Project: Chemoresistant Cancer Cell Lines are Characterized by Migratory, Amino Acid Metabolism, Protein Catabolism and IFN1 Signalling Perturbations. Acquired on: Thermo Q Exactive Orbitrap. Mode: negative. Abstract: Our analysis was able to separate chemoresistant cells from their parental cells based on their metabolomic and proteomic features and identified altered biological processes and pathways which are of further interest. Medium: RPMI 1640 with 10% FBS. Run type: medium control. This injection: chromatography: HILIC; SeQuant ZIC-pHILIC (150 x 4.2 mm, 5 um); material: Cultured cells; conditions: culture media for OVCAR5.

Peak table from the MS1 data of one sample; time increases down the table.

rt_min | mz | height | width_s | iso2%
14.60 | 329.0756 | 4.8e5 | 16 | -
14.60 | 96.9815 | 4.6e5 | 5 | -
14.60 | 136.8827 | 4.3e5 | 8 | -
14.60 | 216.6369 | 4.0e5 | 6 | -
14.60 | 214.9808 | 3.6e5 | 9 | -
14.60 | 114.0307 | 3.1e5 | 10 | -
14.60 | 372.2218 | 2.7e5 | 8 | -
14.61 | 134.8544 | 1.7e6 | 30 | -
14.61 | 132.8507 | 9.9e5 | 5 | -
14.61 | 274.9884 | 5.3e5 | 28 | -
14.63 | 134.8757 | 1.8e6 | 76 | -
14.63 | 132.8779 | 1.4e6 | 15 | -
14.63 | 246.0567 | 1.3e6 | 42 | -
14.63 | 132.8811 | 8.6e5 | 41 | -
14.63 | 373.0763 | 7.5e5 | 13 | -
14.63 | 272.9911 | 7.4e5 | 39 | -
14.64 | 215.0495 | 2.4e6 | 17 | -
14.64 | 94.9248 | 1.2e6 | 17 | -
14.64 | 453.0539 | 4.5e5 | 6 | -
14.64 | 152.8831 | 3.7e5 | 15 | -
14.66 | 175.0610 | 3.5e5 | 6 | -
14.66 | 272.0542 | 3.2e5 | 11 | -
14.69 | 97.9729 | 9.6e5 | 15 | -
14.69 | 248.0535 | 7.1e5 | 20 | -
14.69 | 178.8226 | 3.0e5 | 9 | -
14.70 | 132.8509 | 6.4e5 | 5 | -
14.70 | 190.0382 | 5.3e5 | 18 | -
14.70 | 115.0397 | 3.1e5 | 6 | -
14.70 | 144.8699 | 3.0e5 | 7 | -
14.72 | 96.9625 | 5.0e5 | 12 | -
14.73 | 324.0935 | 5.0e5 | 7 | -
14.76 | 181.0603 | 3.1e5 | 6 | -
14.76 | 196.0641 | 3.0e5 | 18 | -
14.78 | 92.9277 | 1.9e6 | 26 | -
14.78 | 96.9793 | 4.7e5 | 12 | -
14.78 | 216.6333 | 3.8e5 | 8 | -
14.79 | 217.0643 | 8.7e5 | 4 | -
14.81 | 215.0785 | 1.6e6 | 6 | -
14.81 | 134.8452 | 1.4e6 | 31 | -
14.81 | 216.9888 | 1.2e6 | 5 | -
14.81 | 132.8477 | 1.2e6 | 13 | -
14.81 | 96.9579 | 6.6e5 | 15 | -
14.81 | 99.9701 | 5.4e5 | 23 | -
14.81 | 100.9709 | 3.0e5 | 13 | -
14.82 | 265.0827 | 2.3e6 | 15 | -
14.84 | 195.9761 | 8.3e5 | 6 | -
14.84 | 196.0724 | 6.9e5 | 16 | -
14.84 | 142.9727 | 6.5e5 | 14 | -
14.84 | 140.9754 | 4.9e5 | 11 | -
14.85 | 134.8833 | 1.3e6 | 9 | -
14.85 | 132.8853 | 1.2e6 | 9 | -
14.85 | 132.8531 | 9.2e5 | 16 | -
14.85 | 96.9817 | 6.9e5 | 6 | -
14.85 | 535.0489 | 4.4e5 | 8 | -
14.87 | 368.1082 | 7.3e5 | 26 | -
14.87 | 145.0386 | 6.0e5 | 8 | -
14.87 | 323.0353 | 5.5e5 | 11 | -
14.87 | 216.6380 | 4.8e5 | 10 | -
14.88 | 377.0845 | 7.1e5 | 15 | -
14.88 | 213.4447 | 5.0e5 | 10 | -
14.90 | 214.9505 | 7.0e5 | 6 | -
14.91 | 397.0927 | 1.4e6 | 46 | -
14.91 | 199.1334 | 4.8e5 | 38 | -
14.93 | 145.0721 | 1.4e6 | 13 | -
14.93 | 195.8109 | 7.9e5 | 10 | -
14.93 | 225.0610 | 6.3e5 | 13 | -
14.95 | 217.0075 | 2.0e6 | 35 | -
14.95 | 217.0577 | 1.0e6 | 16 | -
14.95 | 134.8789 | 1.0e6 | 41 | -
14.95 | 145.0770 | 7.7e5 | 13 | -
14.95 | 174.0407 | 6.1e5 | 10 | -
14.96 | 489.3022 | 2.4e6 | 41 | -
14.96 | 261.1371 | 1.5e6 | 26 | -
14.96 | 301.0527 | 1.3e6 | 11 | -
14.96 | 150.0227 | 7.9e5 | 10 | -
14.96 | 374.0419 | 5.0e5 | 10 | -
14.98 | 488.3076 | 1.9e6 | 24 | -
14.98 | 145.0731 | 1.6e6 | 11 | -
14.98 | 215.0757 | 1.4e6 | 5 | -
14.98 | 216.9894 | 8.1e5 | 15 | -
14.98 | 715.4713 | 8.1e5 | 37 | -
14.98 | 263.1343 | 5.9e5 | 15 | -
14.98 | 186.0405 | 5.2e5 | 14 | -
14.99 | 92.0672 | 3.6e5 | 35 | -
15.01 | 313.1127 | 1.1e6 | 17 | -
15.01 | 197.0220 | 7.9e5 | 25 | -
15.01 | 217.0632 | 7.5e5 | 14 | -
15.01 | 376.0388 | 5.5e5 | 18 | -
15.02 | 280.9248 | 6.6e5 | 14 | -
15.02 | 396.0984 | 6.4e5 | 18 | -
15.02 | 225.0283 | 5.5e5 | 9 | -
15.02 | 147.0431 | 4.6e5 | 6 | -
15.04 | 291.1306 | 1.5e6 | 12 | -
15.05 | 102.0558 | 9.5e5 | 12 | -
15.07 | 214.9978 | 1.9e6 | 5 | -
15.07 | 490.3059 | 6.8e5 | 19 | -
15.07 | 99.9700 | 5.6e5 | 15 | -
15.07 | 215.0790 | 5.1e5 | 6 | -
15.07 | 278.9278 | 4.9e5 | 5 | -
15.08 | 204.0039 | 1.0e6 | 14 | -
